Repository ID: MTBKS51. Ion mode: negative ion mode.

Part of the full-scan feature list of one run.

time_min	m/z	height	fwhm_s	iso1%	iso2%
0.96	175.024	5.1e2	3	-	-
0.96	372.041	3.8e2	3	20	-
0.96	875.082	2.7e2	2	-	-
0.96	1099.150	1.9e2	2	-	-
0.96	1294.148	1.4e2	3	-	-
0.96	1254.158	1.4e2	2	-	-
0.96	515.998	1.2e2	2	-	-
0.96	760.069	1.1e2	2	-	-
0.96	1296.123	1.1e2	3	-	-
0.96	194.931	1.0e2	4	-	-
0.96	831.072	7.6e1	3	-	-
0.96	535.037	6.9e1	6	-	-
0.96	536.991	5.8e2	3	-	-
0.96	540.048	2.3e2	3	-	-
0.96	1032.953	8.1e1	3	-	-
0.96	511.972	7.3e1	4	-	-
0.97	571.961	8.8e2	6	20	32
0.97	115.004	2.6e2	17	-	-
0.97	1046.965	1.7e2	3	-	-
0.97	952.030	1.1e2	3	51	-
0.97	1049.994	9.4e1	4	-	-
0.97	608.019	7.7e1	5	-	-
0.98	1048.960	6.7e1	4	-	-
0.99	133.014	3.2e2	13	6	-
1.00	707.889	1.9e2	6	-	-
1.00	710.910	1.1e2	4	-	-
1.00	612.946	8.2e1	8	-	-
1.00	709.882	8.1e1	4	-	-
1.00	603.004	7.6e1	7	-	-
1.02	566.049	1.1e2	8	-	-
1.02	232.887	1.6e2	5	-	-
1.03	491.989	6.4e1	5	-	-
1.22	359.992	7.1e1	4	-	-
1.22	143.000	6.7e1	20	-	-
1.30	424.023	8.2e2	3	16	-
1.30	423.031	7.7e2	4	-	-
1.31	643.166	1.0e2	3	-	-
1.34	344.032	1.2e2	11	-	-
1.35	337.077	3.0e2	5	-	-
1.35	390.050	1.1e2	4	-	-
1.39	167.022	1.0e2	4	-	-
1.43	781.070	9.0e1	5	-	-
1.44	344.032	2.5e2	9	-	-
1.45	306.073	1.1e3	8	-	-
1.45	272.088	3.3e2	8	-	-
1.45	307.081	2.2e2	7	-	-
1.45	359.994	2.1e2	9	-	-
1.45	254.078	1.9e2	8	19	-
1.45	651.112	1.5e2	6	29	-
1.45	308.074	1.2e2	7	-	-
1.45	338.065	9.2e1	7	-	-
1.45	637.111	8.5e1	4	-	-
1.45	705.029	6.3e1	6	-	-
1.46	666.068	3.3e2	6	63	29
1.46	358.988	2.5e2	10	-	-
1.46	288.068	1.2e2	7	-	-
1.46	143.046	1.2e2	7	-	-
1.46	308.078	1.0e2	5	-	-
1.46	637.119	9.0e1	4	-	-
1.46	179.047	7.8e1	7	-	-
1.46	669.069	6.9e1	5	50	-
1.48	210.089	1.2e2	8	9	-
1.49	128.036	1.1e2	7	-	-
1.50	781.078	1.4e2	7	31	40
1.51	540.050	3.9e2	5	20	-
1.52	796.032	8.2e1	2	-	-
1.53	1099.149	9.0e1	5	-	-
1.54	1180.178	1.0e2	7	-	-
1.58	571.961	7.8e1	15	-	-
1.59	1023.965	6.6e1	3	-	-
1.60	439.045	3.4e2	8	-	-
1.60	534.956	1.8e2	9	27	-
1.61	438.033	1.9e3	10	-	-
1.61	911.038	8.5e2	8	34	45
1.61	915.034	8.6e1	8	41	-
1.62	436.006	4.1e3	6	-	-
1.62	437.046	2.0e3	11	-	-
1.62	436.538	5.3e2	5	-	-
1.62	873.083	3.3e2	6	36	40
1.62	436.669	2.8e2	4	-	-
1.62	436.356	2.4e2	4	30	-
1.62	440.045	2.1e2	8	-	-
1.62	897.053	1.1e2	8	-	-
1.62	515.998	1.0e2	7	-	-
1.62	586.919	9.1e1	5	-	-
1.62	1363.052	7.7e1	4	130	107
1.62	372.041	6.0e2	8	17	17
1.62	925.995	2.8e2	7	39	33
1.62	895.063	1.2e2	8	-	-
1.62	1366.041	6.6e1	4	72	-
1.63	488.955	8.0e1	9	20	-
1.67	604.953	1.1e2	4	37	26
1.67	589.999	9.4e1	5	23	27
1.83	330.120	1.3e2	4	-	-
1.85	935.286	1.0e2	4	34	19
1.87	763.209	2.8e2	3	27	18
1.89	611.139	6.0e2	4	25	15
1.89	631.172	8.8e1	2	-	-
1.91	513.140	1.7e2	5	26	-
1.94	1241.373	1.4e2	4	50	22
